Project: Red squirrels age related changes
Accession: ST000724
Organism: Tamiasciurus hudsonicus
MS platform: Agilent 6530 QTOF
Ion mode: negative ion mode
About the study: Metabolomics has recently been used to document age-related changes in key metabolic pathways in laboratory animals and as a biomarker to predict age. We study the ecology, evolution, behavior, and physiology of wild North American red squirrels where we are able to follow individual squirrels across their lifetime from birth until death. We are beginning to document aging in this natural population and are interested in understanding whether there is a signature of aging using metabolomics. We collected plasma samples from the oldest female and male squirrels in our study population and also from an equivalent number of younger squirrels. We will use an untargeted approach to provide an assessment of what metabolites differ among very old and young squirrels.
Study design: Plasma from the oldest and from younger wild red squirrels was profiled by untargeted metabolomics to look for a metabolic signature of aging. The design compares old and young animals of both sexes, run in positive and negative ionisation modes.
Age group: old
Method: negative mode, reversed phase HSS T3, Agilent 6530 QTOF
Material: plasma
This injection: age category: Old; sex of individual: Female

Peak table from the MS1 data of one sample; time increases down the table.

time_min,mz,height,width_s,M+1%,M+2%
1.51,177.076,1.5e3,14,-,-
1.51,394.104,1.4e3,8,-,-
1.52,292.926,3.0e3,17,-,-
1.52,139.015,1.8e3,11,-,-
1.52,231.095,1.5e3,9,-,-
1.53,256.116,5.2e3,8,-,-
1.53,204.086,1.8e3,11,-,-
1.53,225.060,1.8e3,11,-,-
1.53,254.952,1.4e3,5,-,-
1.53,160.998,5.9e3,11,-,-
1.53,217.031,4.4e3,10,-,-
1.53,290.931,3.5e3,16,-,-
1.53,389.186,2.1e3,5,-,-
1.53,318.071,1.5e3,5,-,-
1.53,173.043,1.4e3,8,-,-
1.53,383.105,1.4e3,9,-,-
1.54,229.069,7.2e3,10,16,-
1.54,73.030,3.7e3,4,-,-
1.54,255.960,3.3e3,11,-,-
1.54,162.996,2.6e3,11,-,-
1.54,162.049,1.9e3,14,-,-
1.55,129.019,1.6e3,6,-,-
1.55,245.061,1.4e3,6,-,-
1.56,164.835,4.6e3,24,-,-
1.56,172.055,1.2e3,4,-,-
1.57,210.089,1.5e3,8,-,-
1.58,133.050,2.6e3,7,-,-
1.58,359.100,2.1e3,6,36,-
1.59,242.100,1.9e3,6,-,-
1.60,188.047,3.2e3,10,-,-
1.60,250.036,2.4e3,12,-,-
1.61,260.046,1.5e3,7,-,-
1.61,310.150,1.3e3,7,-,-
1.62,147.065,4.1e3,14,-,-
1.62,283.162,3.0e3,9,-,-
1.62,145.052,2.4e3,9,-,-
1.62,257.956,2.2e3,11,-,-
1.62,303.206,1.6e3,14,16,-
1.62,330.070,1.4e3,6,-,-
1.62,462.241,1.3e3,5,-,-
1.62,173.046,1.3e3,7,-,-
1.62,351.147,1.3e3,5,-,-
1.62,377.151,1.3e3,5,-,-
1.63,420.150,2.5e3,10,26,-
1.63,165.036,2.3e3,12,-,-
1.63,226.074,1.8e3,10,-,-
1.63,266.059,1.8e3,9,-,-
1.63,263.044,6.9e3,11,-,-
1.63,265.042,2.7e3,13,-,-
1.66,157.015,1.6e3,15,-,-
1.72,187.023,1.5e3,11,-,-
1.72,151.003,1.3e3,7,-,-
1.73,197.808,6.9e3,10,-,-
1.73,248.968,3.5e3,6,-,-
1.73,186.978,3.3e3,5,-,-
1.73,128.054,3.0e3,11,-,-
1.73,255.822,7.6e3,11,-,-
1.73,289.861,6.7e3,6,9,94
1.73,259.046,5.5e3,5,14,-
1.73,164.994,3.7e3,6,-,-
1.73,197.047,3.4e3,6,-,-
1.73,199.804,3.2e3,8,-,-
1.73,273.072,2.4e3,9,-,-
1.73,281.030,2.3e3,4,-,-
1.73,233.067,1.4e3,3,-,-
1.73,625.120,1.3e3,6,-,-
1.73,367.043,1.3e3,14,-,-
1.74,257.819,7.4e3,12,-,-
1.74,195.810,5.2e3,9,-,-
1.74,127.041,4.0e3,6,-,-
1.74,259.816,2.7e3,10,-,-
1.74,255.050,1.4e3,9,-,-
1.75,293.855,2.0e3,6,-,-
1.78,227.904,1.4e3,11,-,-
1.78,221.071,1.9e3,11,-,-
1.79,312.094,1.5e3,9,-,-
1.80,393.017,1.3e3,12,-,-
1.81,403.048,2.2e3,19,21,-
1.82,219.076,3.6e3,10,-,-
1.82,302.066,1.4e3,8,-,-
1.83,371.121,6.1e3,7,22,-
1.83,379.083,2.0e3,21,-,-
1.83,487.156,1.3e3,9,-,-
1.84,203.055,3.7e3,6,-,-
1.86,615.095,4.4e3,9,-,-
1.86,327.030,3.7e3,34,-,-
1.86,318.061,2.6e3,11,-,-
1.86,617.094,1.6e3,10,-,-
1.86,608.125,1.3e3,6,-,-
1.87,586.143,5.8e3,5,33,36
1.87,357.098,3.0e3,17,-,-
1.87,391.938,2.8e3,11,31,64
1.87,677.086,2.2e3,13,35,-
1.87,330.069,2.0e3,6,-,-
1.87,380.056,1.8e3,6,-,-
1.87,88.988,1.6e3,8,-,-
1.87,326.036,1.6e3,24,-,-
1.87,648.134,1.5e3,5,-,-
1.87,431.910,1.3e3,8,-,-
1.88,593.113,8.0e3,6,28,36
